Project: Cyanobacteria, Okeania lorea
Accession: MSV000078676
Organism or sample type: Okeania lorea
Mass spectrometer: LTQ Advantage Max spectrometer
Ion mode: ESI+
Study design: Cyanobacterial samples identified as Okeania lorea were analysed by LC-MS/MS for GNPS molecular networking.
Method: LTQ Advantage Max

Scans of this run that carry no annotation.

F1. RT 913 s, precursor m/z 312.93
mass,Rel. Int.
304.247,50
295.194,22
294.281,15
290.223,5
284.078,10
275.176,4
267.149,17
266.201,100
252.932,7
244.157,5
227.133,4
226.208,16
223.097,9
208.132,4
198.137,5
185.217,5
184.097,8
160.092,11
159.175,15
158.136,11
149.102,8
130.035,3

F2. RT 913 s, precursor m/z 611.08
mass,Rel. Int.
593.326,100
592.146,36
582.871,18
567.532,43
565.288,30
550.922,14
546.761,14
545.775,52
538.377,35
537.434,16
522.316,19
517.133,17
515.778,19
452.117,17
372.110,19
357.197,15
356.166,35
355.033,69
323.984,17
298.265,28
285.946,17
232.903,14

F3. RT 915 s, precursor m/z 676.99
mass,Rel. Int.
667.053,3
659.418,5
658.816,6
655.358,4
654.357,100
645.421,48
644.438,25
643.315,3
635.493,6
634.067,5
627.174,5
612.924,11
612.216,16
601.153,4
554.926,3
554.234,5
547.983,3
546.496,27
545.656,34
541.358,6
245.159,3
244.131,4

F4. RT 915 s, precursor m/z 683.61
mass,Rel. Int.
673.725,53
671.629,36
669.192,78
666.198,59
665.178,100
661.872,52
661.247,54
656.591,37
652.226,85
650.692,44
644.549,25
642.849,29
611.665,23
604.019,24
602.778,51
598.875,22
589.872,23
562.727,31
494.286,34
358.669,42
357.754,34
262.152,45

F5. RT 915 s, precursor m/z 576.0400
mass,Rel. Int.
558.501,41
557.497,100
556.787,28
545.450,18
543.358,39
540.529,18
539.813,20
539.099,39
532.350,18
520.368,18
516.415,27
515.156,30
513.238,23
512.127,71
511.197,83
503.953,22
503.256,19
502.593,27
465.132,18
459.887,32
433.751,23
290.854,16

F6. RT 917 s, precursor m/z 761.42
mass,Rel. Int.
751.313,8
743.207,100
742.427,16
729.942,4
725.179,82
707.212,72
695.588,3
689.253,43
688.544,9
687.800,5
681.058,3
680.101,9
671.238,44
670.623,7
653.322,35
652.591,5
635.290,20
617.520,4
599.138,5
558.926,3
540.730,5
498.872,3

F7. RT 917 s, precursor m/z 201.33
mass,Rel. Int.
195.060,23
191.939,15
183.153,100
178.178,5
169.108,10
165.131,6
156.956,15
155.999,8
155.178,29
152.976,6
151.100,10
147.145,18
139.148,10
133.152,16
131.163,28
111.103,6
108.091,29
107.057,5
99.013,7
95.113,10
82.960,9
81.075,8

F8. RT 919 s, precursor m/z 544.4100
mass,Rel. Int.
535.054,14
530.562,3
527.024,6
526.255,21
525.144,9
522.810,6
513.466,21
512.359,100
499.767,12
486.478,7
485.017,4
483.872,10
461.940,4
455.554,5
454.903,3
447.797,5
430.102,7
360.236,5
276.136,4
251.123,4
236.131,5
225.039,4

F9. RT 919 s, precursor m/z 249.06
mass,Rel. Int.
240.810,3
235.163,1
232.194,6
231.160,100
220.872,5
220.127,5
215.080,7
207.809,1
207.188,3
205.049,2
204.118,6
203.088,12
191.142,3
189.119,3
185.191,2
181.104,2
179.105,11
175.150,3
150.127,4
145.054,5
130.882,1
109.069,3

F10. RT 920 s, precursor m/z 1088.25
mass,Rel. Int.
1071.652,2
1070.237,5
1069.494,2
1007.028,2
973.528,2
972.459,21
971.471,4
959.944,3
959.312,100
958.634,8
942.374,3
941.579,8
845.458,3
798.342,30
780.287,17
754.146,3
750.222,2
727.256,3
605.173,2
591.085,2
584.364,3
484.254,3

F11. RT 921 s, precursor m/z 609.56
mass,Rel. Int.
599.855,24
593.229,13
591.928,9
591.057,57
586.895,8
577.474,20
574.249,9
573.515,8
553.669,11
551.283,13
549.609,15
545.067,96
544.112,100
535.771,10
530.413,17
529.428,12
514.289,8
510.149,9
493.200,10
439.398,9
362.186,9
188.014,8

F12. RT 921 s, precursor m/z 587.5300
mass,Rel. Int.
579.245,7
578.223,26
570.116,9
569.274,40
567.881,8
556.355,12
555.374,9
551.049,17
544.254,19
543.104,36
541.628,7
527.667,27
526.814,10
523.176,85
522.157,100
513.706,14
511.261,11
508.216,8
500.370,7
481.890,8
413.277,7
190.931,8
